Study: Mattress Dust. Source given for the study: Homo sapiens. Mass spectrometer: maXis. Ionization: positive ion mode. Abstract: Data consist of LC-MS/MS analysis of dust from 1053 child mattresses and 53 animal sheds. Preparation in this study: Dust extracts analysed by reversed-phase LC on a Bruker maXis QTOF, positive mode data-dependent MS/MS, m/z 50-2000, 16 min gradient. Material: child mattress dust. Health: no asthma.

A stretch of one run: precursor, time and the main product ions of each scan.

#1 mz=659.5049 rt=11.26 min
strong (>30%): 659.5028

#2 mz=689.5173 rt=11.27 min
strong (>30%): 689.5164
weak (<5%): 687.4997

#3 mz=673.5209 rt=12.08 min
strong (>30%): 673.5204
weak (<5%): 671.5076

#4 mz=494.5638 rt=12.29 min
strong (>30%): 494.5638
weak (<5%): 270.3152

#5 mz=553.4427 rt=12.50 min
strong (>30%): 553.4424
medium (5-30%): 142.9372 550.6278 551.6292

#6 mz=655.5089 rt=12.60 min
strong (>30%): 655.5094
medium (5-30%): 283.2625 284.2661 297.2759
weak (<5%): 255.2310 269.2487 309.2838 311.2950 653.5296

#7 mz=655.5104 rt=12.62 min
strong (>30%): 655.5129
medium (5-30%): 269.2451 283.2628 284.2672 297.2799 311.2941
weak (<5%): 312.2963 621.4949

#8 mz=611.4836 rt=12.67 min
strong (>30%): 611.4832
medium (5-30%): 283.2632 551.4992
weak (<5%): 255.2310 284.2642 552.5048 609.4755

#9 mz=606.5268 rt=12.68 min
strong (>30%): 227.1996
medium (5-30%): 199.1674 228.2029 255.2302 283.2632 551.5008 604.4155 604.6177

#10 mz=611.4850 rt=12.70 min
strong (>30%): 611.4843
medium (5-30%): 283.2610 551.4993 552.5042
weak (<5%): 109.1011 255.2319 284.2668 311.2935 609.5070

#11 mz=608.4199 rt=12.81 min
strong (>30%): 608.4194
medium (5-30%): 239.2332 283.2615 284.2650 551.5040 552.5048

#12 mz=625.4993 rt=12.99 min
strong (>30%): 625.5007
medium (5-30%): 269.2473 283.2653 297.2812 623.5214

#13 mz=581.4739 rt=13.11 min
strong (>30%): 581.4750

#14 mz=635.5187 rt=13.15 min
strong (>30%): 283.2622 311.2936
medium (5-30%): 284.2656 312.2954 633.5015 635.5195

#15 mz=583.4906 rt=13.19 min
strong (>30%): 583.4901
medium (5-30%): 581.4727

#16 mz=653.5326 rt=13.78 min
strong (>30%): 653.5327
medium (5-30%): 297.2789 311.2932
weak (<5%): 650.5427

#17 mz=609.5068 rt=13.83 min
strong (>30%): 609.5057
weak (<5%): 283.2656

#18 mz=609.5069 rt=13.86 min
strong (>30%): 609.5065
medium (5-30%): 607.5211

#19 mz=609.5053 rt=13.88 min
strong (>30%): 609.5043
weak (<5%): 607.5265

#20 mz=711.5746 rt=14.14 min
strong (>30%): 711.5736
medium (5-30%): 709.5942
weak (<5%): 311.2972 708.5699

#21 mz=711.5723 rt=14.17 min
strong (>30%): 711.5736
weak (<5%): 309.2749

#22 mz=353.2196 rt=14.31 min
strong (>30%): 148.0869 230.1403
medium (5-30%): 124.0867 149.0897 231.1418 254.1358

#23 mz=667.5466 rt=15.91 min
strong (>30%): 667.5469
medium (5-30%): 283.2641 309.2766 311.2941
weak (<5%): 312.2941
